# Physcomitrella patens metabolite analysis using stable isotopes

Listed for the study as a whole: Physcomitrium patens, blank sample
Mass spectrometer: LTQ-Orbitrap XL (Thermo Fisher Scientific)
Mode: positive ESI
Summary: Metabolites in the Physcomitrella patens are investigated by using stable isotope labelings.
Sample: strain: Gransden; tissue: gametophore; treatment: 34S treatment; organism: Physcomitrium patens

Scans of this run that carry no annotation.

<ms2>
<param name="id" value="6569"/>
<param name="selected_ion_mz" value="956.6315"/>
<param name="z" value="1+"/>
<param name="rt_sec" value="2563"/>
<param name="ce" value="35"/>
<mz>307.3093 309.2484 311.3184 333.2084 337.3896 347.3320 361.4173 393.3499 407.4825 417.2744 433.2286 471.0313 475.3021 477.4304 489.4900 491.3011 495.5336 503.4214 513.3969 517.4528 531.4069 551.4865 569.5089 587.5320 634.2758 659.1341</mz>
<abundance>1 6 2 1 4 1 2 1 2 1 3 2 2 4 2 1 7 2 2 1 2 1 30 100 1 1</abundance>
</ms2>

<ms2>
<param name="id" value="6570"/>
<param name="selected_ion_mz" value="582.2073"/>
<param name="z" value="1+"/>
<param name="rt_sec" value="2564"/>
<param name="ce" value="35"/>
<mz>206.9688 221.2711 224.2147 281.0776 298.3263 355.0466 356.0777 370.9668 371.9690 491.4200 501.4828 503.9232 519.6682 537.1524 564.3558 565.4882</mz>
<abundance>4 1 3 1 2 10 15 56 100 3 1 2 19 3 3 3</abundance>
</ms2>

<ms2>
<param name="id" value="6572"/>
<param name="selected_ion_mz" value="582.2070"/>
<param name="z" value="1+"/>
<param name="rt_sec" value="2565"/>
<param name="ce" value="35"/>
<mz>184.1523 207.1857 223.0290 281.1373 296.9675 355.0477 356.1356 370.9871 372.0129 444.9329 518.8379 519.8704 535.8996 563.5493</mz>
<abundance>1 2 4 1 2 12 2 100 8 2 12 2 1 2</abundance>
</ms2>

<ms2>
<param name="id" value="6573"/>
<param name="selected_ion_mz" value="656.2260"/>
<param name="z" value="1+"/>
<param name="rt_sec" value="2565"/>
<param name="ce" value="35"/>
<mz>191.1215 207.0477 223.1398 224.8478 250.9238 267.1608 281.1096 284.8788 296.9782 341.1282 355.0663 370.9031 388.6902 429.0984 444.9494 565.5912 574.3463 575.2849 576.7401 592.4279 593.1098 611.8168 637.3663 638.4683</mz>
<abundance>3 15 32 2 2 14 7 2 5 4 58 100 2 10 47 1 2 1 2 15 5 1 8 5</abundance>
</ms2>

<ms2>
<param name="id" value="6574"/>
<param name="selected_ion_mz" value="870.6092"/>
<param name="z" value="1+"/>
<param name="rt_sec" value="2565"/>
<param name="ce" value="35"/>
<mz>265.2910 267.2808 285.2394 357.3063 359.2991 361.2999 363.3437 369.2359 377.1312 401.0831 405.4327 421.3332 429.5203 441.5056 446.9064 467.1848 473.6939 487.2234 535.6713 553.6696 571.3690 579.6910 583.5475 594.3870 645.4603 663.5410 683.3643 687.6761 741.8356 806.5424 807.6025 810.9592 811.8229 851.2176 853.9909 859.1706</mz>
<abundance>6 14 14 10 60 71 6 4 4 3 3 3 3 3 4 4 4 3 3 6 4 3 4 3 13 100 6 4 3 3 4 9 4 7 3 3</abundance>
</ms2>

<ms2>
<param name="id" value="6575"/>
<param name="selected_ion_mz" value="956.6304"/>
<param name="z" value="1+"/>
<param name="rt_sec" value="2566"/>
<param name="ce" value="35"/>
<mz>309.3080 333.3375 335.3757 337.3389 349.2283 357.4029 411.3672 471.1942 475.4142 477.4072 489.3677 495.4983 513.4861 569.4514 587.4238 731.2296 794.2179</mz>
<abundance>5 1 10 4 1 1 1 1 2 4 4 7 1 33 100 1 1</abundance>
</ms2>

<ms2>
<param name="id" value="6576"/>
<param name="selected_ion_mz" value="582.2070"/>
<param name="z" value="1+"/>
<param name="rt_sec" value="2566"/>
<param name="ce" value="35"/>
<mz>207.1272 208.1639 223.1155 224.0782 267.1696 282.1728 296.8470 298.0793 315.1068 355.0881 356.1600 371.0081 371.9822 397.9202 425.4412 445.2526 445.9495 491.3442 503.9825 519.1221 519.8480 537.4602 564.7169 565.5327</mz>
<abundance>3 1 4 2 1 3 2 1 1 7 13 56 100 1 2 1 2 15 1 5 17 5 2 7</abundance>
</ms2>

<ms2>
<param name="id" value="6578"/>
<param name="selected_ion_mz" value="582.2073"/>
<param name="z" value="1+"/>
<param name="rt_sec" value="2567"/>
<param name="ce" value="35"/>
<mz>184.0649 207.0984 223.0643 281.1990 297.0455 355.1357 356.1047 370.9711 372.0221 445.0842 491.3755 518.8516 519.7913 536.1868</mz>
<abundance>1 2 3 2 2 12 2 100 9 2 1 13 1 1</abundance>
</ms2>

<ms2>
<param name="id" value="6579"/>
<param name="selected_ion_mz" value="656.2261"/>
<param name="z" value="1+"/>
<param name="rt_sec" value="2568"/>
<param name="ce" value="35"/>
<mz>191.1369 207.1519 223.1636 225.0943 266.9886 281.0624 285.0721 296.9982 341.0814 355.0742 370.9948 388.3443 429.0306 444.8911 456.7153 503.5225 529.4999 575.3913 576.8225 591.0962 592.5156 593.5324 609.9451 611.3651 637.2495 638.1515</mz>
<abundance>5 16 24 2 14 6 1 10 2 52 100 3 6 52 1 1 1 1 2 1 18 1 4 1 5 5</abundance>
</ms2>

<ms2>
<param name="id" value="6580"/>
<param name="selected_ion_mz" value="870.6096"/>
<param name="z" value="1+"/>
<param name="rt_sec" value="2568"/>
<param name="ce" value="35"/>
<mz>258.8643 267.2689 269.1864 283.3210 285.2046 287.2639 289.2245 297.3577 359.2487 361.3831 363.3558 377.1203 387.1234 473.4313 475.6672 499.1801 501.0712 511.6169 527.4961 537.7064 539.4578 551.5461 553.3406 571.4036 595.5477 627.8121 645.3146 663.5663 683.3757 753.6504 803.1926 807.1434 810.5742 832.3271 852.2678 853.4425</mz>
<abundance>4 19 19 12 25 11 6 6 99 100 27 11 4 3 6 5 5 4 5 5 4 5 5 23 4 7 23 97 10 4 4 15 9 4 9 6</abundance>
</ms2>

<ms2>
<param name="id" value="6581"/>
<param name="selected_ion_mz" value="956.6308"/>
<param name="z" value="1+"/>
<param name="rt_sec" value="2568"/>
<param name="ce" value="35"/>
<mz>309.3272 311.1617 317.3667 333.2758 335.3971 377.4599 389.2177 397.4584 443.4989 471.5327 475.5381 477.4550 489.4666 495.4855 503.4462 513.4727 551.4179 569.5433 587.4678 731.1553</mz>
<abundance>6 1 2 1 9 1 1 1 1 1 2 4 3 5 1 2 1 29 100 1</abundance>
</ms2>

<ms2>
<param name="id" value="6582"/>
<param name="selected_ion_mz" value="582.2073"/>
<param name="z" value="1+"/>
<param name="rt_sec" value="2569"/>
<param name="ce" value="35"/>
<mz>207.0189 208.1956 209.2292 221.2368 223.1083 224.1047 247.0963 281.0115 282.2263 297.1324 298.0295 355.2170 356.1876 357.3882 364.3212 370.9608 371.9615 375.4339 390.3077 401.3965 425.4236 427.3122 429.7397 444.7868 477.5060 491.3799 504.0765 519.2833 519.9304 536.7057 537.5267 547.5289 565.0147 565.6302</mz>
<abundance>4 3 1 3 4 4 1 2 2 2 1 7 15 2 2 50 100 1 2 1 2 2 1 1 1 37 2 3 13 2 3 2 10 4</abundance>
</ms2>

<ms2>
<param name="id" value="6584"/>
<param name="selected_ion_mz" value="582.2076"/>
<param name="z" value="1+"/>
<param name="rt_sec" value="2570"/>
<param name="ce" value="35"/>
<mz>207.0903 223.0737 281.1761 296.9762 355.1074 356.1927 370.9612 371.9159 444.9441 491.4400 518.8614 519.9723 536.2421 565.3331</mz>
<abundance>2 4 2 2 13 2 100 12 3 3 14 1 2 4</abundance>
</ms2>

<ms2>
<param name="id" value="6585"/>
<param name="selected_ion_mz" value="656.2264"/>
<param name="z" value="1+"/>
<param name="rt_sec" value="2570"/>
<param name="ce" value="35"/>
<mz>191.1713 207.1411 209.1045 223.0879 225.0586 251.0577 267.0612 281.1463 285.0482 296.8852 298.9941 341.1517 355.1900 370.9562 429.0157 444.9535 592.6506 609.8965 610.6600 637.3471 638.5245</mz>
<abundance>3 11 1 20 1 3 9 3 3 6 2 4 50 100 8 36 15 2 1 6 4</abundance>
</ms2>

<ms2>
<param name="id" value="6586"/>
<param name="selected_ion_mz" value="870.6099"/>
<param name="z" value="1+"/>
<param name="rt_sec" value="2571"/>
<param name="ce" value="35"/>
<mz>257.2889 263.3167 267.3307 269.2628 271.3386 283.0311 285.2091 287.3369 305.1161 343.1901 349.3312 357.4001 359.3311 360.8251 361.4268 407.2699 425.7168 459.6978 461.5187 473.4257 485.4709 523.3514 571.6078 579.7235 589.8324 645.4460 649.5495 663.3918 708.2475 729.1933 751.5036 788.8506 806.6961 810.5779 824.8890 852.2725</mz>
<abundance>6 4 23 14 14 4 11 19 5 3 7 3 100 4 58 4 4 4 3 4 5 3 6 4 4 32 3 100 4 3 4 6 9 5 4 7</abundance>
</ms2>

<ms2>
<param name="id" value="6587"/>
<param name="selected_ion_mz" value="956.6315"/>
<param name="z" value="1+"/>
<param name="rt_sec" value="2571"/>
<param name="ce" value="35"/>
<mz>309.3823 325.3736 333.2546 335.4156 337.3556 353.3257 379.4529 397.3582 447.3954 471.4780 475.5694 477.5043 489.3804 495.4564 503.4973 513.3337 568.9090 569.5380 586.9498 587.5903</mz>
<abundance>6 1 1 10 5 1 1 2 1 2 2 3 3 10 4 2 2 29 10 100</abundance>
</ms2>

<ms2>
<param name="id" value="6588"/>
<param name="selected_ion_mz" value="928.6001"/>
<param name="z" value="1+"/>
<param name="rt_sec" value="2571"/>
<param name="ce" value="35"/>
<mz>267.2858 289.2619 299.3057 337.1538 405.4814 445.2759 449.4742 461.5182 477.5375 491.0763 492.5557 495.5343 519.4277 538.8295 540.4666 569.2910 582.4677 587.5111 631.5020 652.5333 689.4018 694.2755 695.0794 702.1943 706.9501 713.6381 718.5106 731.3273 745.6776 748.4926 847.4046 865.4745 868.5774 883.4975 892.7660 910.2675</mz>
<abundance>2 3 3 2 5 2 2 2 2 2 2 1 2 2 2 21 2 100 2 2 2 3 5 2 1 2 5 10 2 3 8 3 2 6 2 2</abundance>
</ms2>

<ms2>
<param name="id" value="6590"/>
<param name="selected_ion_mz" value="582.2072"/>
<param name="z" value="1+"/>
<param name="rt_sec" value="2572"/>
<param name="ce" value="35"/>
<mz>207.1153 223.1096 281.1880 297.0580 355.0724 356.1100 370.9634 372.0297 445.0216 491.5013 518.8339 520.0161 536.0697 536.8768 563.3152 564.4744 565.4070</mz>
<abundance>2 3 2 1 13 2 100 8 2 3 10 1 1 1 1 1 3</abundance>
</ms2>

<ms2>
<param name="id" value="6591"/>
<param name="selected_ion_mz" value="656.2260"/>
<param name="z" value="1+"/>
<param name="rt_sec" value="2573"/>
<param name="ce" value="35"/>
<mz>191.0413 207.1582 223.1077 225.0497 243.1278 251.0393 267.1058 281.1295 297.0254 341.1891 355.1722 370.9568 429.0612 444.9416 496.1888 573.7421 574.8200 575.6420 592.4435 593.1080 610.0729 626.0925 637.5163 638.3741</mz>
<abundance>3 11 19 2 1 3 10 6 6 3 61 100 8 37 1 1 1 3 17 4 1 1 5 5</abundance>
</ms2>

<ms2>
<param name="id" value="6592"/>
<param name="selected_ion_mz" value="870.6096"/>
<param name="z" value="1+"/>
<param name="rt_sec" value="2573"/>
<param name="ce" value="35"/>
<mz>267.3156 269.2640 271.2863 283.2870 285.2528 297.3059 305.1937 306.9404 321.2534 329.3427 357.3630 359.4039 361.1744 375.3850 377.2290 381.3508 391.4782 403.2250 421.2861 449.1898 459.4010 467.7618 483.3856 501.4027 525.4502 527.5613 543.6285 553.4468 571.6017 645.4058 663.4799 717.9109 747.2995 807.2358 810.4468 851.6552</mz>
<abundance>12 18 4 3 18 3 4 3 8 4 5 100 82 4 5 3 4 4 4 6 3 5 4 6 3 6 3 8 12 25 79 4 4 7 7 4</abundance>
</ms2>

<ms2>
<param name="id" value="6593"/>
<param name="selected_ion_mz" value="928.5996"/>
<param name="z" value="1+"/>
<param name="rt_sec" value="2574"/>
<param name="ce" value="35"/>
<mz>309.2367 313.1388 335.3276 357.4081 377.4373 384.0789 405.3291 407.1244 411.3435 427.6512 442.9653 489.2786 503.3490 513.7471 517.2353 558.3278 559.0781 569.5212 587.4968 632.5815 703.5320 707.5583 709.6875 713.3941 731.1715 741.7784 749.1399 808.4963 827.1751 829.7652 841.7817 865.5762 867.7609 868.6152 910.9678</mz>
<abundance>1 3 2 1 2 2 2 2 2 3 3 2 2 3 2 1 2 8 100 3 3 1 2 2 3 1 2 1 4 4 2 2 2 3 3</abundance>
</ms2>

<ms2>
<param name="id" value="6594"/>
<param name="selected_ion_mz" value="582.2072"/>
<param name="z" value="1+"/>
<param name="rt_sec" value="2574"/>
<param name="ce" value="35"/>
<mz>207.0502 221.0964 223.2339 224.1894 235.1957 247.3063 261.2217 267.0911 282.2014 285.3081 287.2877 323.3624 355.2109 356.0807 357.2087 364.3340 370.9865 371.9054 375.3749 377.2853 385.3552 399.3427 425.2793 429.5086 430.4302 445.8402 477.3027 491.3352 504.1503 518.4434 519.2592 519.9125 536.9482 547.5139 564.5909 565.4456</mz>
<abundance>3 9 7 3 3 2 2 2 2 2 2 2 12 13 2 4 53 100 2 4 3 3 9 2 2 3 3 72 3 2 4 17 2 2 3 21</abundance>
</ms2>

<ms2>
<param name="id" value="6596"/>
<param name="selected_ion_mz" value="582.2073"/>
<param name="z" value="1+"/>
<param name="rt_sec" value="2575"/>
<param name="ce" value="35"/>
<mz>184.2058 207.1172 221.2609 223.0551 281.0609 297.0722 355.1118 356.0891 370.9373 372.0017 377.3427 425.2304 444.9702 477.2695 491.3061 502.9787 518.3056 518.9067 519.7646 535.5462 536.3179 537.3990 563.4234 565.2795</mz>
<abundance>2 3 1 5 2 2 14 2 100 11 2 1 1 2 7 1 2 10 1 1 1 1 2 8</abundance>
</ms2>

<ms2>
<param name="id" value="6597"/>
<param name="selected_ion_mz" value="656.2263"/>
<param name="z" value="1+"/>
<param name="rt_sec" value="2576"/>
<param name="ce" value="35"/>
<mz>189.1686 191.0719 207.1351 222.9951 225.0009 240.8076 266.9169 281.0956 285.0136 296.9475 341.1287 355.1780 371.0322 428.9568 444.3549 444.9808 535.5858 574.0901 575.1990 592.1331 592.9116 609.9285 611.1257 637.4122 638.4218</mz>
<abundance>2 3 13 19 3 1 7 6 1 6 1 53 100 9 6 33 1 1 2 9 13 2 2 7 3</abundance>
</ms2>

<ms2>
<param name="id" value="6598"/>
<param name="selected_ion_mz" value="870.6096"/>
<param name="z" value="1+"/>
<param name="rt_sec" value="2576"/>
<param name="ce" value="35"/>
<mz>243.1840 267.3188 269.2133 271.2906 273.2400 286.2230 287.3358 359.2593 361.4103 363.2903 407.4255 429.2729 439.2776 445.5172 451.5023 463.7868 468.8553 473.5721 493.3170 513.4108 521.4193 529.3881 553.5716 571.4223 572.0926 579.3124 599.7834 645.5959 663.5980 686.7066 738.2505 771.7820 806.8581 811.5494 824.7141 834.3044</mz>
<abundance>4 15 20 9 4 3 13 95 78 8 6 4 5 7 4 3 5 3 3 3 4 4 12 16 7 5 6 16 100 4 3 4 4 4 10 4</abundance>
</ms2>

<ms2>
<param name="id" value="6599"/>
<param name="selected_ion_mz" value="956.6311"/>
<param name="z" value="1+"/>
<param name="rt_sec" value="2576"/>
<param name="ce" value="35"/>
<mz>309.2122 311.1846 335.3387 337.2461 393.3653 397.4471 431.4802 445.4556 459.4689 463.3893 475.3707 477.3663 489.3860 495.4047 503.5684 513.3228 569.3781 587.4358 712.8864 731.2253 794.3410</mz>
<abundance>5 2 7 3 1 1 1 1 1 1 1 2 3 5 4 3 32 100 1 2 1</abundance>
</ms2>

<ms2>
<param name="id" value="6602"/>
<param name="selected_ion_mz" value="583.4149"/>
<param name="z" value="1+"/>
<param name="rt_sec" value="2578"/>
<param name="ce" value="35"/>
<mz>175.1626 207.1373 209.2445 221.1096 223.1342 275.3031 285.2712 287.2505 296.9437 355.1858 356.1118 357.0916 359.3577 364.3127 370.9889 371.9401 372.9905 375.2411 377.3907 385.3419 390.3210 399.2778 425.2952 430.3960 438.4935 477.3672 491.3807 492.4332 518.8476 519.9647 520.9042 527.3803 536.1968 547.3714 565.4359 566.4821</mz>
<abundance>2 3 3 14 4 2 3 3 2 10 3 4 2 3 86 24 10 3 5 5 2 6 10 2 2 4 100 15 8 4 2 2 2 2 16 5</abundance>
</ms2>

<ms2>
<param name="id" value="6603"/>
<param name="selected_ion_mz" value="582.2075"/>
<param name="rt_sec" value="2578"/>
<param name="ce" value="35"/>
<mz>206.9990 223.0553 281.0907 297.1236 355.0849 371.1107 502.8607 518.2622 518.9140 535.3874 536.3175 563.3592 564.5984</mz>
<abundance>2 5 2 2 18 100 1 2 14 1 2 2 1</abundance>
</ms2>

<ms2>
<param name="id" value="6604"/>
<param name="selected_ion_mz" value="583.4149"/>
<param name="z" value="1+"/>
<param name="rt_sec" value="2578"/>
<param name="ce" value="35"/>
<mz>207.1276 208.2580 209.1747 221.1604 222.1970 235.1770 247.1959 275.2498 276.3187 357.2440 360.3556 365.3754 370.9568 371.9740 373.0123 375.3047 377.2950 378.2977 386.4199 391.3242 400.4490 403.3804 425.3489 426.3452 430.3433 431.3799 439.4052 477.4930 478.5284 491.3672 492.3760 510.3931 520.6851 548.4727 565.4036 566.4332</mz>
<abundance>4 2 3 14 7 3 3 3 3 5 2 4 7 7 23 4 5 7 3 3 2 2 8 10 3 3 2 3 5 46 100 4 6 3 13 26</abundance>
</ms2>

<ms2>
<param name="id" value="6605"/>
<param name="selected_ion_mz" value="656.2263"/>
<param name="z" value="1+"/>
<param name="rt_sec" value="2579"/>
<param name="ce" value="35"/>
<mz>191.1332 207.1436 223.1150 225.0158 267.1092 281.1628 285.0521 296.9252 341.0551 355.1696 370.9360 428.9595 444.9457 528.3530 573.9792 575.1146 577.0026 592.4762 593.2149 610.3505 619.2809 637.4029 638.4882 640.5541</mz>
<abundance>3 11 18 1 10 5 2 6 3 50 100 6 34 1 1 1 2 21 2 2 1 6 4 1</abundance>
</ms2>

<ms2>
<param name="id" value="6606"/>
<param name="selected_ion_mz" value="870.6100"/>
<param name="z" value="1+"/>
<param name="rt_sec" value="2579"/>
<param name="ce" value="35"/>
<mz>267.2551 269.2686 283.3239 285.2157 287.3066 297.2936 299.2494 311.3382 323.0058 337.0890 339.6766 343.3744 349.3271 357.4199 359.2333 361.3585 365.3109 373.0141 377.4105 431.2960 443.4973 487.5466 515.7335 553.4362 571.6610 579.3438 609.7632 621.3640 645.4363 663.4454 708.2983 727.9297 807.4782 809.7159 811.4062 825.7172</mz>
<abundance>17 13 9 23 22 7 4 7 4 10 4 4 4 6 100 90 4 8 5 4 3 9 7 10 19 7 4 5 14 94 4 4 5 4 6 3</abundance>
</ms2>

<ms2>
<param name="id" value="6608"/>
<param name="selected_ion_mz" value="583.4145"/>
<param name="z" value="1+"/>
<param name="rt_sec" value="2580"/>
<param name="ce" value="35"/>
<mz>203.1530 207.1995 209.2517 221.2117 222.1616 223.1965 235.2702 247.2800 287.2933 331.3263 355.0991 357.3474 359.3387 364.3050 365.2547 370.9412 372.0022 373.1639 375.2913 377.2702 385.3577 390.3339 399.3705 425.2931 426.4281 430.3748 438.3578 477.4130 491.3624 492.3637 509.3915 518.8237 519.7476 547.4171 565.3844 566.4927</mz>
<abundance>2 3 2 15 2 2 2 3 2 2 4 3 2 4 2 35 11 4 3 6 4 2 3 9 2 2 2 5 100 15 2 3 2 2 16 6</abundance>
</ms2>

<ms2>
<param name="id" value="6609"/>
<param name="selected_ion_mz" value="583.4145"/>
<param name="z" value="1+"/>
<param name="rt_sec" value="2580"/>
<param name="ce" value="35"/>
<mz>195.1698 207.1544 209.1673 221.1162 222.2025 235.1960 247.2378 261.3190 357.2442 364.3141 370.9555 372.1688 373.0253 375.3685 377.3312 378.3997 385.3183 390.3373 391.3622 399.3083 400.4131 425.3156 426.3523 430.4289 431.3847 477.3353 478.4097 491.3555 492.4083 509.2567 510.2828 520.9255 527.4146 548.4303 565.3882 566.4507</mz>
<abundance>3 4 4 17 8 6 4 3 5 3 7 7 12 6 8 5 5 3 3 4 4 10 10 3 3 5 6 58 100 3 3 4 3 4 23 28</abundance>
</ms2>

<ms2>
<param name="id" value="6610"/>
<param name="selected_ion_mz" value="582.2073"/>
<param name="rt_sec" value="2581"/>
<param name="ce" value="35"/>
<mz>223.1488 267.0918 281.1577 355.0702 370.9719 445.1545 496.0991 518.8700 535.6094 536.6603 563.3599 564.1650</mz>
<abundance>3 1 1 16 100 2 1 10 1 1 1 2</abundance>
</ms2>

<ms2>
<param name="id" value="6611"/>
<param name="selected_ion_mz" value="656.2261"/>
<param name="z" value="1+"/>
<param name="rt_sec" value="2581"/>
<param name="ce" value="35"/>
<mz>191.0324 207.0676 223.1096 251.0274 267.0919 281.1170 285.2197 297.0146 341.1995 355.0413 370.3596 371.0054 388.9455 429.0592 444.9379 576.7941 592.3806 593.0892 610.3975 637.5279 638.5594</mz>
<abundance>3 13 26 2 7 7 1 8 3 51 1 100 3 9 49 1 16 4 1 3 3</abundance>
</ms2>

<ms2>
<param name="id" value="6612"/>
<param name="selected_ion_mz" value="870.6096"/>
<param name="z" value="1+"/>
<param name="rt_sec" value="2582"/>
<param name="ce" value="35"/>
<mz>259.2191 267.1042 273.2266 283.3163 287.3459 289.2176 303.3722 321.3017 359.1817 361.3631 363.2763 377.2684 397.2845 401.4048 407.4796 417.3978 425.4237 441.3788 467.4543 485.4459 487.4893 495.7321 553.4788 567.2590 571.4344 579.7910 605.0903 645.1606 663.5067 683.4521 687.7265 705.4231 810.7756 811.5215 832.2928 834.6938</mz>
<abundance>3 11 4 9 8 4 4 3 98 72 10 7 3 3 3 5 3 5 4 7 3 7 8 3 16 4 5 20 100 3 5 4 13 5 5 3</abundance>
</ms2>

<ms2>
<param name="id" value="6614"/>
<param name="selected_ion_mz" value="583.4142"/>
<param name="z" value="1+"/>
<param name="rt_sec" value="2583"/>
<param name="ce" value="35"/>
<mz>175.0236 183.2107 203.2584 207.0634 221.1675 223.1603 235.2705 247.2467 261.3302 275.2104 285.2289 287.3127 291.3071 355.1757 357.2441 359.3981 364.3121 370.9320 371.9261 373.2219 375.3251 377.3278 385.3779 391.3622 399.2462 425.3127 426.4072 430.3067 477.3627 491.3604 492.3916 518.7563 519.8936 547.4055 565.3790 566.4620</mz>
<abundance>2 1 2 3 15 2 2 2 2 2 2 2 2 2 2 2 3 28 8 3 3 4 4 2 4 11 2 2 4 100 12 2 2 2 15 7</abundance>
</ms2>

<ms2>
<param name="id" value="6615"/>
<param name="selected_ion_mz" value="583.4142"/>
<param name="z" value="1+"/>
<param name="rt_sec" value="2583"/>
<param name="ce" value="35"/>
<mz>195.2509 207.1559 209.1984 221.2176 222.2636 223.2688 247.2117 357.2571 364.3249 365.3042 371.0377 371.9813 373.0043 375.3891 376.2975 377.2906 378.4438 385.3884 386.3660 389.3452 390.3120 399.4120 400.3425 425.2953 426.4661 430.3815 431.3265 477.3656 478.4396 491.3785 492.4059 510.4326 520.9321 548.4064 565.3780 566.3745</mz>
<abundance>2 3 4 14 5 2 2 3 2 3 5 4 11 2 3 6 5 3 3 2 2 3 4 6 9 3 2 3 5 40 100 3 2 5 11 27</abundance>
</ms2>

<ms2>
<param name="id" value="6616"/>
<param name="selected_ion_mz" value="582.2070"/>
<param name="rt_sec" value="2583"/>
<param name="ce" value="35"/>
<mz>184.1051 207.0880 223.0195 267.0140 281.1706 296.8245 355.1076 370.9528 444.9443 496.4091 518.7853 535.8594 564.2637</mz>
<abundance>2 3 4 1 2 2 11 100 3 3 10 1 1</abundance>
</ms2>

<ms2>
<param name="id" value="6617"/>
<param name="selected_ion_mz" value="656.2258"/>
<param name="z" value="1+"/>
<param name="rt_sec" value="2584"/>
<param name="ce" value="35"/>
<mz>191.0342 207.1589 209.1224 223.0988 224.9669 251.0432 266.9830 281.1924 297.0479 298.8566 340.9797 355.0561 371.1105 388.7065 429.0922 436.7733 444.9758 517.1772 529.3514 570.8975 574.4114 592.5747 610.3360 611.3301 620.2463 637.2894 638.3869</mz>
<abundance>5 12 2 32 3 1 12 4 6 1 3 63 100 2 11 1 39 1 1 2 2 17 1 1 1 4 3</abundance>
</ms2>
